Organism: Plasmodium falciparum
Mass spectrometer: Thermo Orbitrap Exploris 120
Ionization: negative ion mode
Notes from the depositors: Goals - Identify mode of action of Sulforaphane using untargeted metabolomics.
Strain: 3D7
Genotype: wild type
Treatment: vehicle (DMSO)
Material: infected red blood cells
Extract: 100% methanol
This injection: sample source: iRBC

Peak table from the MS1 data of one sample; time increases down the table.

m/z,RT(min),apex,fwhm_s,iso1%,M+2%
139.007,16.34,8.4e4,31,-,-
191.020,16.36,7.8e5,11,-,-
82.954,16.36,8.2e4,38,-,-
272.894,16.37,6.7e4,16,-,-
166.054,16.39,3.8e5,12,-,-
133.014,16.45,7.0e5,36,-,-
96.977,16.45,9.5e4,155,-,-
467.141,16.45,8.5e4,42,-,-
121.041,16.50,1.4e5,26,-,-
178.060,16.50,9.2e4,25,-,-
174.108,16.51,2.7e5,5,-,-
293.063,16.53,7.2e4,28,-,-
195.086,16.56,2.7e5,26,-,-
165.041,16.56,1.4e5,9,-,-
229.062,16.57,1.6e5,28,-,-
173.108,16.57,9.3e4,6,-,-
370.235,16.57,7.8e4,34,-,-
740.493,16.57,6.5e4,20,-,-
213.084,16.59,1.4e5,28,-,-
445.193,16.59,1.1e5,19,17,-
369.186,16.60,1.4e5,19,-,-
515.328,16.62,2.4e5,28,21,-
619.306,16.62,1.2e5,15,27,-
717.424,16.62,8.3e4,13,-,-
347.216,16.63,6.1e5,17,14,-
597.387,16.63,2.3e5,35,-,-
543.297,16.63,1.5e5,14,27,17
543.310,16.63,1.3e5,15,23,-
558.304,16.63,7.3e4,17,23,-
385.172,16.63,6.8e4,19,-,-
869.551,16.63,6.3e4,11,45,-
369.198,16.65,5.4e5,18,12,-
695.440,16.65,3.9e5,13,32,6
385.163,16.65,1.5e5,18,-,-
460.190,16.65,1.2e5,27,-,-
559.274,16.65,1.1e5,14,-,-
156.078,16.65,1.0e5,17,-,-
732.416,16.65,6.8e4,14,30,-
174.101,16.68,1.0e5,17,-,-
184.994,16.70,1.0e5,40,-,-
469.339,16.70,8.4e4,23,-,-
271.081,16.70,8.1e4,26,-,-
307.151,16.71,8.7e4,24,-,-
598.390,16.73,8.3e4,25,-,-
167.983,16.76,9.8e4,40,-,-
384.192,16.79,1.9e5,27,-,-
166.054,16.85,4.4e5,5,-,-
239.140,16.89,3.0e5,133,-,-
165.041,16.93,1.3e5,58,-,-
166.054,16.94,4.3e5,6,-,-
170.997,17.06,2.4e5,18,-,-
195.906,17.10,1.6e5,6,-,-
254.884,17.10,7.0e4,37,-,-
117.929,17.10,6.8e4,4,-,-
121.041,17.16,1.1e5,12,-,-
133.014,17.17,2.4e5,14,-,-
166.054,17.19,5.1e5,18,-,-
272.883,17.20,3.9e5,4,-,-
117.929,17.20,3.3e5,4,-,-
192.911,17.20,2.4e5,4,-,-
114.934,17.20,1.1e5,6,-,-
485.159,17.20,1.0e5,4,-,-
284.919,17.20,9.7e4,4,-,-
143.915,17.20,8.5e4,5,-,-
273.891,17.20,7.9e4,4,-,-
273.883,17.20,7.8e4,6,-,-
196.903,17.20,7.1e4,6,-,-
272.894,17.23,1.1e5,42,-,-
448.230,17.27,2.1e5,55,22,-
421.211,17.34,6.8e4,50,23,34
121.041,17.39,1.2e5,22,-,-
170.997,17.53,2.9e5,33,-,-
195.906,17.65,8.1e5,4,-,-
272.883,17.65,4.0e5,4,-,-
192.911,17.65,2.2e5,5,-,-
196.903,17.65,1.1e5,6,-,-
284.919,17.65,7.9e4,6,-,-
164.035,17.68,2.4e5,135,-,-
611.403,17.68,2.2e5,37,41,-
170.997,17.70,5.6e5,5,6,11
587.359,17.70,2.7e5,8,31,-
327.181,17.70,1.1e5,10,-,-
329.152,17.71,2.3e5,8,-,-
184.958,17.71,2.0e5,5,-,-
174.955,17.71,1.9e5,5,-,-
288.909,17.71,1.7e5,4,-,-
240.067,17.71,1.5e5,13,-,-
233.924,17.71,1.4e5,4,-,-
309.170,17.71,1.4e5,13,-,-
82.954,17.71,1.4e5,58,-,-
170.833,17.71,1.1e5,4,-,-
199.007,17.71,1.1e5,4,-,-
154.966,17.71,1.1e5,4,-,-
256.062,17.71,8.3e4,6,-,-
356.171,17.73,6.6e5,7,17,-
251.096,17.73,6.6e5,11,12,-
310.902,17.73,5.4e5,4,-,-
235.953,17.73,5.2e5,4,-,-
292.891,17.73,4.7e5,4,-,-
154.947,17.73,4.7e5,5,-,-
